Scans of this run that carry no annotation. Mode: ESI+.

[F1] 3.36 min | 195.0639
83.0205 75
109.0048 48
110.0362 246
111.0194 22
123.0100 141
124.0805 21
138.0357 999
139.0387 40
154.0450 43
195.0633 235

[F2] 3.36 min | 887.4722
120.0478 88
155.0536 130
183.1254 215
211.1227 161
229.1340 311
233.1090 129
245.1106 95
252.1165 102
261.1082 167
337.2121 426
360.1816 85
365.2085 633
366.2119 118
383.2191 252
480.2773 635
481.2804 147
512.2837 85
627.3511 182
628.3522 83
744.4075 84
772.4085 158
887.4708 999

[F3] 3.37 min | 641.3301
70.0225 141
120.0477 121
127.0542 210
155.0532 461
173.1019 92
183.1243 999
184.1273 109
201.1004 85
211.1224 713
212.1257 88
217.1122 148
229.1346 734
230.1382 99
245.1100 89
245.1675 132
284.1242 197
298.1615 148
302.1361 133
342.2273 821
343.2300 160
399.1937 114
512.2828 90

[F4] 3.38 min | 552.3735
70.0226 151
86.0571 77
126.0228 29
183.1243 450
184.1277 59
211.1223 499
212.1255 65
229.1346 999
230.1378 152
306.2035 41
324.2153 84
342.2272 44
439.2850 23
552.3723 60

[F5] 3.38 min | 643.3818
70.0228 113
120.0475 113
127.0546 275
155.0533 575
183.1244 999
184.1275 133
211.1223 693
212.1251 102
217.1122 131
229.1347 129
245.1097 93
245.1676 172
284.1241 227
302.1356 127
342.2271 834
343.2303 201
371.1999 93
399.1945 140
484.2873 86
489.3021 72
512.2829 77
643.3807 85

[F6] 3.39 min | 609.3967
70.0224 120
86.0570 39
115.0525 23
120.0474 55
129.0696 43
133.0539 23
143.0880 78
155.0531 33
171.0865 77
183.1243 280
184.1277 40
211.1222 124
229.1345 999
230.1376 141
268.1487 341
269.1518 63
342.2290 24
353.2440 57
381.2397 43
439.2849 69
440.2866 26
537.2870 47

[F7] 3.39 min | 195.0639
70.0222 25
83.0209 48
98.0230 26
109.0050 38
110.0365 255
123.0095 144
137.0394 55
138.0355 999
139.0388 33
150.9383 21
152.0663 24
153.0733 48
195.0638 237

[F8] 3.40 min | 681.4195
70.0224 94
86.0573 45
120.0477 58
129.0699 52
136.0448 38
183.1246 281
197.1055 38
211.1221 167
215.1181 165
229.1347 999
230.1375 140
243.1157 245
244.1168 43
322.1625 88
326.1952 40
340.1744 177
341.1772 49
342.2285 37
425.2677 38
439.2852 115
440.2887 39
453.2651 46

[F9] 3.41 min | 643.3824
70.0225 136
120.0475 119
127.0545 310
155.0533 565
183.1245 999
184.1279 129
211.1223 645
212.1254 98
217.1120 128
229.1346 97
245.1102 94
245.1676 170
274.1389 79
284.1241 237
302.1360 127
342.2271 715
343.2303 178
371.1987 84
399.1948 109
484.2868 73
640.3583 69
643.3810 73

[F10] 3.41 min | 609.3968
70.0227 145
84.0410 35
86.0573 78
110.0360 50
120.0474 117
129.0706 91
136.0451 56
143.0883 99
155.0529 45
171.0862 67
183.1247 363
211.1220 133
217.1128 38
229.1347 999
230.1381 143
244.1110 35
268.1489 324
269.1525 55
353.2432 63
381.2391 44
439.2837 57
537.2847 44

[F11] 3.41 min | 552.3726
70.0224 220
86.0577 188
110.0359 84
120.0475 186
129.0703 142
136.0449 135
155.0534 59
169.1064 77
183.1244 522
184.1272 66
197.1049 57
211.1225 491
212.1250 83
226.0989 43
229.1343 999
230.1384 170
244.1097 51
263.1209 49
324.2155 72
342.2282 72
549.2854 48
552.3699 69

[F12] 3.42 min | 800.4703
120.0473 64
183.1242 221
211.1223 198
221.0830 122
229.1345 999
230.1383 107
249.0801 460
263.1216 130
326.1951 99
334.1748 62
360.1810 371
361.1843 81
362.1715 738
363.1749 152
439.2849 251
440.2879 71
459.2304 288
460.2329 70
544.3231 186
572.3183 415
573.3204 172
800.4684 263

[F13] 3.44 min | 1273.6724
136.0439 30
183.1246 36
217.1123 98
229.1339 28
244.1469 75
245.1119 40
252.1169 37
337.2115 178
338.2120 42
365.2104 219
366.2111 53
376.1807 34
399.1942 48
454.2970 55
519.2227 58
608.3763 365
609.3782 109
610.3508 32
638.3002 31
666.2974 45
852.4989 54
1273.6707 999

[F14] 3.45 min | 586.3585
70.0227 173
84.0419 48
86.0571 126
110.0366 55
120.0469 130
129.0708 113
136.0444 67
169.1068 50
183.1243 542
184.1276 79
211.1223 575
212.1253 88
217.1123 94
229.1351 240
230.1387 51
245.1095 56
263.1220 999
264.1255 179
306.2039 52
324.2151 69
376.2139 59
586.3589 87

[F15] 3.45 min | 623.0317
120.0477 55
125.9597 46
183.1244 97
211.1221 46
229.1348 66
289.9288 64
331.9414 134
333.9351 47
351.9505 83
353.9463 46
373.9547 47
393.9623 214
413.9701 151
415.9651 141
455.9817 196
457.9781 65
475.9889 229
477.9852 380
540.0036 999
541.0052 92
558.0154 314
623.0315 799

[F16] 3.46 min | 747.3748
70.0225 91
86.0572 86
116.0366 70
136.0451 56
183.1247 39
211.1222 58
229.1348 29
233.1088 999
234.1123 149
261.1060 412
262.1095 82
279.1183 94
326.1949 61
372.1824 86
376.1775 213
377.1793 59
441.2430 27
469.2385 109
470.2427 37
604.3116 35
743.9082 69
744.4088 56

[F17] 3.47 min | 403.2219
331.1971 999
332.2004 200
333.2037 23
403.2220 568

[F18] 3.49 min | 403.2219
331.1972 999
332.2004 200
333.2024 22
403.2220 519

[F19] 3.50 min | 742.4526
120.0476 116
127.0545 209
155.0532 503
183.1245 892
211.1223 999
212.1256 151
217.1123 144
231.1508 319
245.1100 148
284.1241 252
302.1358 249
324.2159 435
371.1991 163
399.1946 283
441.3008 781
442.3037 237
484.2877 256
512.2825 278
597.3755 163
625.3707 287
626.3743 123
742.4503 294

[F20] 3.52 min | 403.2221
329.1813 146
330.1837 20
331.1971 999
332.2003 191
333.2036 24
401.2063 72
403.2220 503

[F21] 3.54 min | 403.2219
110.0357 26
120.0474 26
271.1352 28
329.1813 999
330.1852 138
331.1968 993
332.2008 186
333.2021 22
401.2061 433
403.2220 451

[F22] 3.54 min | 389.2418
70.0225 13
84.0412 27
86.0571 19
110.0359 25
120.0468 27
129.0697 21
130.0340 15
183.1231 13
387.2262 605
389.2418 999

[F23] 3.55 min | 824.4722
86.0569 97
89.0223 105
120.0470 105
129.0696 68
133.0551 214
177.0865 82
183.1243 131
188.0786 86
211.1204 119
217.1112 68
229.1357 186
244.1080 73
326.1926 93
342.2265 123
360.1851 72
439.2860 58
456.2158 78
473.2704 64
484.2142 84
821.4400 77
822.4385 64
824.4703 999

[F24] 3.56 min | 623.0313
125.9591 41
269.9210 40
287.9330 43
289.9293 73
329.9464 41
331.9410 123
333.9382 44
351.9500 88
353.9462 45
393.9627 242
395.9584 40
413.9690 158
415.9651 134
455.9813 183
457.9782 79
475.9890 233
477.9854 388
540.0037 999
541.0067 95
551.3019 67
558.0143 334
623.0316 822

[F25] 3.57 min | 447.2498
70.0228 7
86.0571 12
110.0364 17
120.0478 17
129.0693 10
130.0331 11
136.0433 7
147.0508 7
176.0813 18
184.0503 9
186.0656 9
273.1506 15
331.1966 34
371.1939 11
373.2104 7
375.2254 51
376.2293 10
389.2422 281
390.2463 71
391.2455 10
445.2379 7
447.2500 999

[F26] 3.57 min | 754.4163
70.0228 114
120.0477 98
183.1243 999
184.1274 130
211.1220 411
212.1247 78
217.1128 131
229.1339 112
245.1112 72
245.1670 79
266.0966 445
267.1000 73
342.2268 461
343.2302 115
385.1783 534
386.1805 154
413.1742 475
414.1774 114
510.2318 165
595.3210 147
596.3271 74
623.3159 93

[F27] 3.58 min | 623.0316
269.9200 47
289.9274 73
290.9132 52
331.9415 119
351.9499 93
353.9455 52
373.9545 51
393.9627 229
395.9583 49
413.9701 143
415.9637 146
455.9822 203
457.9774 59
475.9895 228
477.9845 384
540.0038 999
541.0050 94
558.0157 323
620.6678 68
621.0029 76
621.3366 57
623.0321 789

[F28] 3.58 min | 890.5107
89.0202 62
131.0378 21
133.0548 120
136.0454 22
144.0472 57
166.0629 67
173.0608 24
177.0867 99
183.1262 22
188.0770 52
210.0943 30
221.1150 37
229.1343 64
244.1091 26
255.0936 21
326.1934 40
360.1803 23
439.2850 36
887.4987 50
888.0116 36
888.4881 50
890.5105 999

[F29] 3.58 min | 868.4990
86.0591 79
89.0218 118
120.0472 106
133.0547 223
136.0442 95
144.0492 130
177.0873 103
183.1246 203
188.0784 88
211.1232 117
229.1362 237
244.1090 121
263.1193 82
326.1921 105
342.2286 97
360.1845 137
439.2853 159
462.2645 91
473.2725 147
865.4454 97
866.4531 120
868.4968 999

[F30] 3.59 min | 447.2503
84.0408 13
86.0568 12
110.0359 18
120.0477 24
129.0701 14
130.0337 20
176.0824 15
186.0664 22
232.1492 9
273.1519 10
313.1875 11
331.1616 13
331.1973 29
371.2316 9
373.2089 9
375.2267 9
387.2255 20
389.2423 316
390.2465 78
391.2512 11
445.2336 80
447.2502 999

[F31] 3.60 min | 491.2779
70.0220 28
84.0411 14
86.0571 30
89.0222 14
110.0360 29
120.0467 40
129.0700 42
130.0334 16
133.0534 16
155.0531 14
159.0630 13
186.0684 22
232.1507 21
317.1447 30
375.1920 19
389.2428 34
419.2531 76
420.2568 26
433.2698 204
434.2747 46
489.2594 15
491.2774 999

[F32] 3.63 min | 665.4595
70.0226 185
86.0574 137
89.0214 201
103.0037 84
110.0366 87
120.0482 127
129.0704 208
133.0545 367
136.0452 118
177.0861 142
183.1245 931
184.1280 119
211.1220 999
212.1261 124
229.1341 846
230.1367 87
245.1687 132
322.1637 229
324.2162 191
342.2269 794
343.2319 205
665.4619 271

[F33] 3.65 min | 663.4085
70.0224 119
86.0571 22
129.0702 24
133.0550 22
183.1246 220
184.1279 30
197.1055 26
211.1222 84
225.1039 23
229.1345 999
230.1379 145
239.1198 68
322.1630 278
323.1654 65
342.2272 44
407.2562 33
435.2514 35
439.2852 43

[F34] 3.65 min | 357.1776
70.0224 24
84.0046 12
84.0413 58
86.0586 14
98.9394 14
110.0364 52
116.0353 12
120.0476 39
129.0698 42
130.0323 27
136.0546 13
139.9989 11
142.0551 14
175.0912 16
254.1919 14
257.1190 21
292.9702 20
299.1678 201
300.1729 41
315.1281 162
316.1310 32
357.1771 999

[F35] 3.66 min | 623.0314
229.1344 48
269.9214 48
287.9323 45
289.9284 77
329.9459 50
331.9419 130
351.9484 94
353.9448 51
373.9541 45
393.9614 254
395.9590 52
413.9688 181
415.9652 144
455.9808 195
457.9774 68
475.9893 222
477.9843 421
478.9816 44
540.0033 999
541.0060 95
558.0138 339
623.0317 765

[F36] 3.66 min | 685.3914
70.0226 14
86.0575 15
89.0213 27
120.0471 20
129.0701 14
133.0550 37
177.0849 16
183.1240 24
211.1215 14
229.1341 92
322.1658 15
348.1788 13
363.1528 13
429.2409 36
457.2374 14
461.2665 33
475.2483 31
572.3040 270
573.3079 90
574.3077 23
682.4056 15
685.3906 999

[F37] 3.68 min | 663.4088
70.0225 120
86.0571 32
129.0705 36
136.0448 33
183.1245 205
184.1273 25
197.1054 34
211.1213 58
225.1033 23
229.1346 999
230.1377 141
239.1202 84
322.1635 250
323.1659 64
342.2278 25
407.2561 34
435.2546 22
439.2850 39

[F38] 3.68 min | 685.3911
70.0247 24
86.0567 42
110.0362 37
120.0475 53
129.0703 47
133.0553 42
136.0447 32
183.1252 51
211.1213 34
229.1352 101
244.1095 23
245.1086 27
429.2387 39
461.2708 48
475.2441 37
572.3037 268
573.3066 101
574.3163 26
682.3994 29
683.3596 31
683.4185 22
685.3911 999

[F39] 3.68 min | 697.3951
70.0226 165
86.0571 155
116.0365 97
120.0475 58
129.0700 58
183.1246 999
184.1274 107
211.1219 664
212.1256 72
229.1341 150
257.1118 89
324.2159 56
326.1928 242
327.1976 52
344.1847 50
372.1807 186
376.2126 72
441.2425 73
469.2385 325
470.2436 105
554.3329 40
695.3781 74

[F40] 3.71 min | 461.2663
389.2422 999
390.2456 264
391.2480 33
461.2661 731

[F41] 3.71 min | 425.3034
59.0047 144
84.0432 320
86.0576 290
110.0363 663
116.0365 140
117.0571 868
120.0471 500
129.0345 162
129.0712 589
130.0357 185
132.0481 134
136.0443 288
156.0488 146
175.1034 248
177.0838 123
183.1254 153
186.0643 183
195.0640 185
282.1321 151
379.1105 345
381.1369 264
423.1937 999

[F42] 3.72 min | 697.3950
70.0213 45
86.0563 75
116.0370 39
120.0472 124
127.0531 32
129.0709 80
136.0442 43
175.0937 31
183.1245 292
184.1277 33
201.1006 33
211.1216 168
212.1254 35
229.1339 134
230.1376 34
257.1077 35
263.1227 70
326.1941 52
376.2132 32
469.2431 36
637.3790 54
695.3828 999

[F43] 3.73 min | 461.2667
389.2423 999
390.2456 276
391.2480 38
461.2663 651

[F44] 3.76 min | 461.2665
387.2260 23
389.2420 999
390.2453 269
391.2477 34
461.2659 613

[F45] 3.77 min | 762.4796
70.0224 97
86.0575 94
110.0358 34
129.0702 56
131.0389 56
133.0541 48
136.0444 33
177.0856 38
183.1246 492
184.1279 71
211.1217 170
229.1346 999
230.1387 119
296.2156 40
324.1792 98
393.2436 65
421.2371 315
422.2407 118
439.2837 89
440.2911 52
506.3304 81
534.3259 88

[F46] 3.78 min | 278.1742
91.0160 416
105.0341 531
115.0200 121
117.0362 583
129.0379 225
141.0402 84
155.0570 347
178.0526 299
179.0597 338
191.0616 999
192.0668 249
193.0765 165
203.0626 346
204.0701 330
205.0786 508
206.0823 69
217.0799 126
218.0876 642
219.0909 102
233.1125 608
234.1158 80
278.1741 261

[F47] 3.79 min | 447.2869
110.0363 10
120.0470 11
129.0701 11
130.0330 11
254.1212 9
445.2703 358
447.2866 999

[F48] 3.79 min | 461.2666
130.0335 26
329.1830 21
387.2257 999
388.2295 209
389.2422 794
390.2457 206
391.2477 31
459.2502 583
461.2663 473

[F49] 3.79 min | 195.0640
83.0208 63
109.0048 44
110.0360 278
123.0099 140
138.0355 999
139.0385 32
154.0451 33
195.0639 251

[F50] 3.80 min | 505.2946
110.0363 7
129.0707 6
273.1523 6
331.1974 12
371.1962 10
389.2067 5
389.2409 16
390.2461 5
429.2392 13
431.2517 5
433.2710 31
434.2728 8
447.2867 194
448.2895 53
449.2925 8
505.2940 999

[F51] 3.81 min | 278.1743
91.0160 488
105.0341 557
115.0200 160
117.0361 598
129.0380 237
141.0396 101
155.0572 373
178.0523 340
179.0598 357
191.0615 999
192.0670 278
193.0764 165
203.0628 368
204.0702 355
205.0783 548
206.0821 89
217.0797 147
218.0876 676
219.0912 113
233.1124 586
234.1156 100
278.1742 239

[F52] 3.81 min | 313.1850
167.0344 14
185.0463 50
186.0503 7
195.0305 5
213.0448 11
271.1349 175
272.1378 20
313.1849 999

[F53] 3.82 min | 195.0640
83.0202 78
109.0044 38
110.0361 244
123.0095 165
130.0332 60
138.0354 999
139.0388 29
154.0435 24
195.0635 265

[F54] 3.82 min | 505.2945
86.0571 7
110.0365 6
120.0483 7
129.0708 8
130.0332 7
136.0432 7
273.1520 6
331.1613 9
331.1976 12
371.1980 9
371.2280 6
389.2061 10
389.2426 17
429.2390 7
429.2728 6
431.2560 8
433.2695 8
447.2873 232
448.2896 64
449.2908 9
503.2802 19
505.2942 999

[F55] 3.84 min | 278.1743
91.0159 476
105.0340 496
115.0202 162
117.0361 627
129.0376 250
141.0393 101
155.0571 377
178.0521 302
179.0596 387
191.0614 999
192.0670 288
193.0770 144
203.0628 369
204.0704 372
205.0784 562
206.0822 90
217.0802 126
218.0875 709
219.0912 119
233.1128 632
234.1162 105
278.1738 263

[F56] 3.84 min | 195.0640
70.0215 22
83.0205 77
98.0222 21
109.0038 35
110.0363 239
123.0099 141
130.0335 61
138.0355 999
139.0391 34
195.0638 279

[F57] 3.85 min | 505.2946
70.0232 27
84.0412 19
86.0577 25
110.0357 34
120.0468 36
127.0547 16
129.0708 28
136.0451 22
155.0541 16
195.0629 19
331.1591 18
371.1923 23
387.2253 22
429.2407 20
445.2711 150
446.2769 31
447.2866 237
448.2888 70
449.2929 16
470.2593 18
503.2790 744
505.2944 999

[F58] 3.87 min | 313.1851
70.0219 8
84.0408 13
95.0497 7
98.9394 15
110.0372 23
111.0445 5
112.0522 9
115.0525 6
120.0465 16
129.0720 11
130.0354 8
136.0517 5
140.0497 6
155.0466 7
172.0491 13
175.0920 8
185.0443 10
268.0823 6
271.1350 166
272.1393 22
311.2047 21
313.1848 999

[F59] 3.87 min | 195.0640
83.0202 58
109.0043 45
110.0365 264
123.0095 156
138.0353 999
139.0387 43
195.0638 270

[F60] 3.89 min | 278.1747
84.0410 83
91.0160 506
105.0344 507
115.0201 165
117.0362 638
129.0378 217
141.0399 97
155.0571 366
178.0524 297
179.0597 340
191.0613 999
192.0674 269
193.0768 159
203.0629 422
204.0701 332
205.0784 522
206.0826 82
217.0796 139
218.0878 640
219.0917 107
233.1125 532
278.1742 188

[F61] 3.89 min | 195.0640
83.0207 71
109.0046 38
110.0366 257
123.0100 148
138.0356 999
139.0378 38
154.0439 26
195.0638 265

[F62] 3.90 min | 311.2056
70.0228 101
84.0410 115
86.0578 43
98.9379 160
105.0337 63
107.0480 44
110.0360 217
111.0416 43
116.9512 43
120.0476 117
123.0476 46
127.0539 58
129.0702 45
130.0325 80
135.0860 52
151.0593 41
193.0755 50
235.1003 42
269.1223 78
271.1369 339
293.1768 64
309.1893 999

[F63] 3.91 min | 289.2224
69.0271 198
79.0133 269
81.0298 616
83.0451 316
91.0159 416
93.0319 438
95.0479 999
105.0343 302
107.0500 420
109.0664 441
111.0461 207
119.0516 414
121.0683 693
123.0842 195
133.0698 730
135.0856 530
145.0712 263
147.0877 508
159.0887 338
161.1040 249
175.1219 394
217.1747 178

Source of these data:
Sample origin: Paenibacillus
Acquired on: impact HD
Preparation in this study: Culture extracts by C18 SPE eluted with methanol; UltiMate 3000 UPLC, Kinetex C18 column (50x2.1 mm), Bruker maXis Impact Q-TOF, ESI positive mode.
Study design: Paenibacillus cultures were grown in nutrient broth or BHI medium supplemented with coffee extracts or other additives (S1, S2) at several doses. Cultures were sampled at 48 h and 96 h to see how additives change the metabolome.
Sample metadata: treatment: no additive; material: bacterial culture extract; medium: Nutrient Broth; time: 96 h
Project: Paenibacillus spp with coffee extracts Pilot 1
